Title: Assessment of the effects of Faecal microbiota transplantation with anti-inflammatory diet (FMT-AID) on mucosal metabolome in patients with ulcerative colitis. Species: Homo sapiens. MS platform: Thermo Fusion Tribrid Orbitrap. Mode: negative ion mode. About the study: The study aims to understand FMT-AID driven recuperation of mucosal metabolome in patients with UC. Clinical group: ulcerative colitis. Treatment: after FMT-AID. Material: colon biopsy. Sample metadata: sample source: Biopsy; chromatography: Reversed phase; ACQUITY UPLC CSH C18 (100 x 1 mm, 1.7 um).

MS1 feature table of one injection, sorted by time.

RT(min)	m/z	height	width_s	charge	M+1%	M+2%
9.53	100.935	2.1e4	35	-	-	-
9.53	112.987	2.1e4	68	-	-	-
9.56	207.139	1.7e5	9	-	-	-
9.56	331.192	1.0e5	11	-	-	-
9.56	684.426	7.6e4	7	-	-	-
9.56	315.182	6.8e4	9	-	-	-
9.56	163.077	3.1e4	12	-	-	-
9.56	211.134	2.5e4	18	-	-	-
9.59	343.073	2.0e5	48	1	21	-
9.59	377.159	1.7e5	5	-	-	-
9.59	378.155	1.7e5	7	-	-	-
9.59	356.172	1.5e5	5	-	-	-
9.59	393.102	1.5e5	7	-	-	-
9.59	195.139	1.4e5	5	-	-	-
9.59	257.077	9.5e4	7	-	-	-
9.59	351.135	9.3e4	5	-	-	-
9.59	254.177	7.2e4	5	-	-	-
9.59	355.177	7.1e4	7	-	-	-
9.59	209.155	5.6e4	9	-	-	-
9.59	299.187	3.0e4	25	-	-	-
9.59	353.201	2.9e4	20	-	-	-
9.62	377.234	2.4e5	9	1	22	-
9.62	524.280	7.9e4	11	-	-	-
9.62	337.167	4.1e4	14	-	-	-
9.62	287.187	3.5e4	16	-	-	-
9.62	640.294	2.7e4	16	-	-	-
9.62	514.286	2.5e4	74	-	-	-
9.62	301.203	2.0e4	25	-	-	-
9.62	818.550	1.8e4	7	-	-	-
9.62	511.306	1.3e4	14	-	-	-
9.65	401.196	1.9e5	7	-	-	-
9.65	280.083	1.0e5	7	-	-	-
9.65	169.124	8.4e4	7	-	-	-
9.65	233.119	7.9e4	7	-	-	-
9.65	325.202	7.5e4	7	-	-	-
9.65	624.298	3.5e4	9	-	-	-
9.65	356.253	3.4e4	21	-	-	-
9.65	217.145	3.3e4	12	-	-	-
9.65	279.161	2.9e4	29	-	-	-
9.65	600.325	2.3e4	97	-	-	-
9.65	339.182	2.0e4	13	-	-	-
9.65	528.265	2.0e4	88	-	-	-
9.65	568.337	2.0e4	11	-	-	-
9.68	399.204	2.2e5	9	-	-	-
9.68	447.238	1.9e5	7	-	-	-
9.68	636.352	1.9e5	14	1	31	-
9.68	506.327	1.3e5	18	1	27	-
9.68	558.335	1.2e5	16	1	29	36
9.68	415.227	7.0e4	9	-	-	-
9.68	307.192	5.7e4	7	-	-	-
9.68	411.277	3.5e4	9	-	-	-
9.68	585.354	3.5e4	16	-	-	-
9.68	329.198	3.5e4	14	-	-	-
9.68	654.310	3.3e4	16	-	-	-
9.68	508.342	2.7e4	18	-	-	-
9.68	704.339	2.7e4	11	-	-	-
9.68	502.286	2.2e4	14	-	-	-
9.68	165.056	2.0e4	37	-	-	-
9.68	831.598	1.8e4	16	-	-	-
9.68	164.072	1.6e4	16	-	-	-
9.71	431.222	1.8e5	7	-	-	-
9.71	224.093	1.4e5	5	-	-	-
9.71	393.229	1.2e5	7	-	-	-
9.71	255.122	1.2e5	7	-	-	-
9.71	397.188	7.2e4	9	-	-	-
9.71	255.161	6.1e4	11	-	-	-
9.71	534.358	5.7e4	21	-	-	-
9.71	259.192	4.3e4	9	-	-	-
9.71	427.160	4.2e4	16	-	-	-
9.71	295.192	3.2e4	16	-	-	-
9.71	326.235	3.0e4	11	-	-	-
9.71	702.488	2.7e4	9	-	-	-
9.71	425.304	2.6e4	7	-	-	-
9.71	518.288	2.3e4	11	-	-	-
9.71	339.165	1.6e4	18	-	-	-
9.74	229.181	7.6e4	11	-	-	-
9.74	283.244	5.6e4	18	-	-	-
9.74	295.156	3.4e4	9	-	-	-
9.74	271.229	3.3e4	14	-	-	-
9.74	375.219	3.3e4	27	-	-	-
9.74	430.319	3.1e4	7	-	-	-
9.77	355.250	1.4e5	18	-	-	-
9.80	249.150	2.3e5	7	-	-	-
9.80	431.186	1.5e5	5	-	-	-
9.80	435.269	1.2e5	7	-	-	-
9.80	540.266	1.5e4	9	-	-	-
9.80	131.071	1.5e4	13	-	-	-
9.83	215.166	2.2e5	9	-	-	-
9.83	213.150	8.5e4	9	-	-	-
9.83	480.330	5.6e4	13	-	-	-
9.83	480.295	4.8e4	13	-	-	-
9.86	267.124	2.2e5	7	-	-	-
9.86	348.219	1.8e5	5	-	-	-
9.86	359.224	1.6e5	16	1	24	-
9.86	580.237	1.4e5	13	1	39	-
9.86	303.222	9.9e4	14	-	-	-
9.86	357.266	7.9e4	9	-	-	-
9.86	490.168	4.8e4	11	-	-	-
9.86	538.270	4.7e4	11	-	-	-
9.86	616.287	3.8e4	13	-	-	-
9.86	679.491	2.1e4	16	-	-	-
9.86	120.077	2.1e4	11	-	-	-
9.86	295.138	1.6e4	18	-	-	-
9.89	257.176	2.1e5	7	-	-	-
9.89	464.303	1.9e5	11	1	26	-
9.89	439.209	1.2e5	14	1	22	-
9.89	303.244	1.1e5	14	-	-	-
9.89	488.316	1.1e5	14	1	23	-
9.89	311.186	1.0e5	7	-	-	-
9.89	351.182	9.5e4	11	-	-	-
9.89	451.165	7.0e4	16	1	25	40
9.89	179.072	6.1e4	25	-	-	-
9.89	432.162	4.2e4	18	-	-	-
9.89	670.474	3.7e4	30	1	41	-
9.89	399.222	3.6e4	13	-	-	-
9.89	717.440	3.4e4	7	-	-	-
9.89	75.808	3.2e4	14	-	-	-
9.89	417.215	3.0e4	11	-	-	-
9.89	480.286	2.9e4	13	-	-	-
9.89	259.244	2.8e4	13	-	-	-
9.89	269.176	2.7e4	39	-	-	-
9.89	245.176	2.7e4	27	-	-	-
9.89	401.165	2.7e4	13	-	-	-
9.89	75.809	2.7e4	11	-	-	-
9.89	448.157	2.5e4	11	-	-	-
9.89	281.176	2.4e4	36	-	-	-
9.89	510.254	1.8e4	86	-	-	-
9.89	313.202	1.7e4	18	-	-	-
9.89	197.118	1.5e4	14	-	-	-
9.89	449.254	1.2e4	9	-	-	-
9.92	403.211	1.7e5	9	1	21	-
9.92	607.475	1.4e5	12	1	46	-
9.92	313.079	1.4e5	7	-	-	-
9.92	319.229	1.2e5	12	1	19	-
9.92	339.210	5.8e4	14	-	-	-
9.92	690.398	3.7e4	11	1	59	-
9.92	193.992	3.2e4	93	-	-	-
9.92	629.457	3.1e4	11	-	-	-
9.92	389.069	2.9e4	7	-	-	-
9.92	182.046	1.7e4	118	-	-	-
9.92	113.024	1.7e4	33	-	-	-
9.92	285.244	1.6e4	9	-	-	-
9.92	267.144	1.6e4	36	-	-	-
9.92	598.310	1.5e4	37	-	-	-
9.95	255.233	6.7e4	11	-	-	-
9.95	678.488	4.8e4	20	-	-	-
9.95	343.213	4.2e4	20	-	-	-
9.95	372.277	3.7e4	9	-	-	-
9.95	315.218	2.7e4	28	-	-	-
9.95	273.208	2.5e4	18	-	-	-
9.95	301.239	1.9e4	23	-	-	-
9.95	507.225	1.8e4	23	-	-	-
9.95	145.051	1.6e4	71	-	-	-
9.95	193.035	1.5e4	18	-	-	-
9.98	201.150	1.5e5	11	-	-	-
9.98	334.092	1.2e5	7	-	-	-
9.98	303.226	7.4e4	14	-	-	-
9.98	241.145	7.3e4	14	-	-	-
9.98	287.224	6.7e4	34	-	-	-
9.98	485.256	5.7e4	7	-	-	-
9.98	238.072	4.9e4	11	-	-	-
9.98	265.181	3.9e4	14	-	-	-
9.98	516.275	3.4e4	7	-	-	-
9.98	574.499	3.1e4	28	-	-	-
9.98	388.212	3.1e4	12	-	-	-
9.98	601.517	3.0e4	30	-	-	-
9.98	307.155	2.5e4	22	-	-	-
9.98	455.249	2.0e4	44	-	-	-
9.98	472.247	1.7e4	50	-	-	-
9.98	243.034	1.6e4	21	-	-	-
9.98	142.051	1.5e4	32	-	-	-
10.01	391.226	1.8e5	154	1	23	-
10.01	393.173	1.2e5	58	-	-	-
10.01	278.083	9.9e4	5	-	-	-
10.01	303.246	5.8e4	12	-	-	-
10.01	341.234	5.3e4	18	-	-	-
10.01	341.207	5.1e4	23	-	-	-
10.01	282.099	4.9e4	9	-	-	-
10.01	309.208	4.8e4	35	-	-	-
10.01	489.262	4.8e4	10	-	-	-
10.01	300.125	4.7e4	37	-	-	-
10.01	343.229	4.5e4	11	-	-	-
10.01	173.469	4.2e4	11	-	-	-
10.01	620.294	3.4e4	76	-	-	-
10.01	253.181	3.2e4	23	-	-	-
10.01	666.398	3.1e4	7	-	-	-
10.01	815.556	2.6e4	39	-	-	-
10.01	379.210	2.6e4	14	-	-	-
10.01	429.227	2.6e4	9	-	-	-
10.01	544.379	2.0e4	12	-	-	-
10.01	850.564	2.0e4	48	-	-	-
10.01	144.067	1.6e4	68	-	-	-
10.01	179.035	1.5e4	33	-	-	-
10.04	215.166	2.3e5	9	-	-	-
10.04	337.239	2.3e5	11	1	23	-
10.04	584.528	1.3e5	26	1	38	-
10.04	852.579	9.5e4	41	-	-	-
10.04	453.335	8.1e4	7	-	-	-
10.04	571.290	8.0e4	88	1	28	-
10.04	427.165	5.9e4	12	-	-	-
10.04	566.348	5.5e4	30	-	-	-
10.04	325.239	5.3e4	28	-	-	-
10.04	380.282	4.7e4	7	-	-	-
10.04	383.177	3.6e4	9	-	-	-
10.04	432.334	3.4e4	11	-	-	-
10.04	392.209	3.3e4	67	-	-	-
10.04	199.098	2.1e4	28	-	-	-
10.04	207.051	2.0e4	40	-	-	-
10.04	297.208	2.0e4	35	-	-	-
10.04	595.291	2.0e4	88	-	-	-
10.04	209.067	1.9e4	95	-	-	-
10.04	323.223	1.8e4	16	-	-	-
10.04	896.566	1.6e4	19	-	-	-
10.04	277.124	1.6e4	14	-	-	-
10.04	201.113	1.6e4	23	-	-	-
10.04	131.071	1.5e4	50	-	-	-
10.04	131.035	1.5e4	35	-	-	-
10.04	179.056	1.5e4	30	-	-	-
10.07	264.088	1.8e5	7	-	-	-
10.07	255.197	9.9e4	14	1	15	-
10.07	347.221	7.3e4	14	-	-	-
10.07	239.166	7.3e4	7	-	-	-
10.07	229.181	6.2e4	9	-	-	-
10.07	266.152	4.4e4	170	-	-	-
10.07	400.308	3.2e4	9	-	-	-
10.07	513.392	2.8e4	7	-	-	-
10.07	429.160	2.1e4	9	-	-	-
10.07	733.552	1.9e4	39	-	-	-
10.07	307.192	1.8e4	19	-	-	-
10.07	370.279	1.7e4	51	-	-	-
10.07	774.531	1.4e4	23	-	-	-
10.10	271.192	1.5e5	7	-	-	-
10.10	283.192	6.2e4	14	-	-	-
10.10	452.316	6.0e4	10	-	-	-
10.10	347.200	4.6e4	12	-	-	-
10.10	408.162	4.0e4	16	-	-	-
10.10	322.167	3.6e4	9	-	-	-
10.10	268.171	2.9e4	10	-	-	-
10.13	265.084	1.8e5	9	-	-	-
10.13	645.341	1.3e5	5	-	-	-
10.13	247.171	9.1e4	9	-	-	-
10.13	349.239	8.6e4	10	-	-	-
10.13	453.286	2.2e4	10	-	-	-
10.16	257.213	1.2e5	10	-	-	-
10.16	267.197	1.1e5	12	-	-	-
10.16	389.238	7.9e4	14	-	-	-
10.16	377.211	4.2e4	10	-	-	-
10.16	388.156	3.3e4	7	-	-	-
10.16	411.237	3.0e4	7	-	-	-
10.16	786.568	2.5e4	72	1	55	-
10.16	584.350	1.6e4	7	-	-	-
10.16	146.939	1.3e4	31	-	-	-
10.16	325.149	1.2e4	23	-	-	-
10.18	221.155	2.1e5	7	-	-	-
10.18	315.197	1.9e5	14	1	19	-
10.18	441.250	1.3e5	14	1	25	-
10.18	239.068	5.0e4	14	-	-	-
10.18	357.281	3.9e4	17	-	-	-
10.18	414.323	3.6e4	26	-	-	-
10.18	544.268	3.4e4	17	-	-	-
10.18	662.367	3.3e4	10	-	-	-
10.18	776.602	3.2e4	49	-	-	-
10.18	800.548	3.1e4	60	-	-	-
10.18	596.528	2.2e4	30	-	-	-
10.18	310.932	1.3e4	14	-	-	-
10.21	448.308	2.3e5	12	1	26	-
10.21	777.551	1.4e5	45	-	-	-
10.21	599.322	7.2e4	78	-	-	-
10.21	853.582	4.4e4	42	-	-	-
10.21	546.283	3.3e4	32	-	-	-
10.21	462.300	2.5e4	12	-	-	-
10.21	476.315	2.5e4	9	-	-	-
10.21	724.522	2.1e4	19	-	-	-
10.21	569.271	2.0e4	30	-	-	-
10.21	610.543	2.0e4	23	-	-	-
10.21	325.196	1.7e4	21	-	-	-
10.21	83.063	1.5e4	16	-	-	-
10.21	369.175	1.3e4	19	-	-	-
10.24	406.236	1.5e5	7	-	-	-
10.24	363.255	1.1e5	7	-	-	-
10.24	361.200	7.4e4	7	-	-	-
10.24	291.197	4.9e4	9	-	-	-
10.24	369.229	2.4e4	14	-	-	-
10.24	102.933	2.0e4	38	-	-	-
10.24	114.056	1.9e4	115	-	-	-
10.24	589.336	1.8e4	21	-	-	-
10.24	818.550	1.4e4	28	1	72	-
10.27	385.200	2.1e5	7	-	-	-
10.27	276.197	9.5e4	7	-	-	-
10.27	305.213	9.1e4	10	1	21	-
10.27	380.222	9.1e4	7	-	-	-
10.27	574.314	3.3e4	9	-	-	-
10.27	737.538	1.9e4	67	-	-	-
10.27	145.924	1.3e4	30	-	-	-
10.27	116.072	1.2e4	10	-	-	-
10.30	749.584	1.8e5	40	1	43	11
10.30	285.208	1.5e5	10	1	17	-
10.30	165.041	1.4e5	7	-	-	-
10.30	337.200	4.7e4	7	-	-	-
10.30	794.550	3.1e4	51	-	-	-
10.30	173.926	2.8e4	28	-	-	-
10.30	812.584	2.7e4	44	-	-	-
10.30	700.521	2.5e4	40	-	-	-
10.30	488.324	2.3e4	7	-	-	-
10.30	640.427	1.3e4	19	-	-	-
10.30	557.290	1.3e4	21	-	-	-
10.33	529.282	1.8e5	5	-	-	-
10.33	554.480	1.7e5	37	1	34	-
10.33	241.181	1.0e5	14	-	-	-
10.33	540.332	6.3e4	21	1	24	-
10.33	775.599	6.2e4	49	-	-	-
10.33	377.274	6.1e4	82	-	-	-
10.33	788.584	5.9e4	45	1	53	-
10.33	401.270	3.4e4	7	-	-	-
10.33	129.936	2.5e4	31	-	-	-
10.33	672.499	2.4e4	38	-	-	-
10.33	536.374	2.4e4	14	-	-	-
10.33	544.452	2.3e4	40	-	-	-
10.33	367.159	1.6e4	9	-	-	-
10.33	164.927	1.2e4	10	-	-	-
10.33	342.248	1.2e4	16	-	-	-
10.33	295.138	1.1e4	12	-	-	-
10.36	305.189	4.2e4	11	-	-	-
10.36	400.307	3.1e4	7	-	-	-
10.36	337.134	2.6e4	12	-	-	-
10.36	116.931	2.5e4	42	-	-	-
10.36	748.527	2.3e4	19	-	-	-
10.36	171.947	2.2e4	40	-	-	-
10.36	339.254	2.2e4	21	-	-	-
10.36	564.346	1.9e4	23	-	-	-
10.36	311.179	1.5e4	9	-	-	-
10.36	752.525	1.5e4	28	-	-	-
10.39	331.205	1.1e5	7	-	-	-
10.39	339.215	8.7e4	7	-	-	-
10.39	132.868	4.3e4	12	-	-	-
10.39	353.189	3.7e4	16	-	-	-
10.39	134.865	2.8e4	9	-	-	-
10.42	291.161	2.3e5	14	1	17	-
10.42	294.216	1.3e5	7	-	-	-
10.42	816.579	3.5e4	44	1	52	-
10.42	448.248	3.0e4	12	-	-	-
10.42	405.205	3.0e4	7	-	-	-
10.45	661.447	2.0e5	5	-	-	-
10.45	419.154	1.8e5	7	1	20	14
10.45	319.240	1.7e5	7	-	-	-
10.45	219.139	1.6e5	5	-	-	-
10.45	455.204	1.5e5	7	-	-	-
10.45	402.151	1.3e5	7	-	-	-
10.45	377.187	9.5e4	5	-	-	-
10.45	319.243	9.2e4	5	-	-	-
10.45	637.448	6.8e4	5	-	-	-
10.45	79.807	5.2e4	7	-	-	-
10.45	257.228	4.4e4	7	-	-	-
10.45	404.206	4.1e4	7	-	-	-
10.45	79.808	3.9e4	7	-	-	-
10.45	872.566	2.9e4	44	1	53	-
10.45	495.261	1.3e4	9	-	-	-
10.45	885.552	1.1e4	14	-	-	-
10.48	655.362	2.2e5	5	1	37	-
10.48	567.382	1.1e5	7	-	-	-
10.48	743.415	7.4e4	7	1	38	-
10.48	116.931	2.3e4	19	-	-	-
10.48	397.237	2.1e4	7	-	-	-
10.48	325.196	2.0e4	19	-	-	-
10.48	429.175	1.9e4	9	-	-	-
10.48	311.180	1.8e4	26	-	-	-
10.48	112.988	1.3e4	21	-	-	-
10.51	311.223	2.1e5	9	1	18	-
10.51	411.216	4.2e4	7	-	-	-
10.53	243.197	8.7e4	9	-	-	-
10.53	323.172	7.8e4	7	-	-	-
10.53	424.248	5.8e4	7	-	-	-
10.53	283.228	5.3e4	14	-	-	-
10.53	380.160	1.1e4	10	-	-	-
10.56	746.515	2.2e5	33	1	49	-
10.56	355.322	1.1e5	10	1	20	-
10.56	760.560	9.4e4	26	1	45	26
10.56	315.197	5.7e4	9	-	-	-
10.56	518.251	3.1e4	10	-	-	-
10.56	586.317	2.9e4	11	-	-	-
10.56	148.939	1.9e4	35	-	-	-
10.56	795.553	1.6e4	33	-	-	-
10.59	582.512	9.5e4	33	1	40	-
10.59	416.339	8.8e4	12	-	-	-
10.59	285.244	8.7e4	12	-	-	-
10.59	788.526	8.0e4	23	1	51	-
10.59	301.166	7.6e4	5	-	-	-
10.59	383.317	5.2e4	16	1	31	-
10.59	372.313	5.1e4	10	-	-	-
10.59	365.231	4.0e4	7	-	-	-
10.59	562.316	3.9e4	12	-	-	-
10.59	552.368	2.7e4	7	-	-	-
10.59	714.510	2.4e4	28	-	-	-
10.59	728.526	1.9e4	40	-	-	-
10.59	267.172	1.8e4	7	-	-	-
10.59	89.398	1.6e4	26	-	-	-
10.59	89.509	1.5e4	7	-	-	-
10.59	378.277	1.3e4	9	-	-	-
10.62	389.232	1.8e5	7	1	17	-
10.62	413.232	5.4e4	7	-	-	-
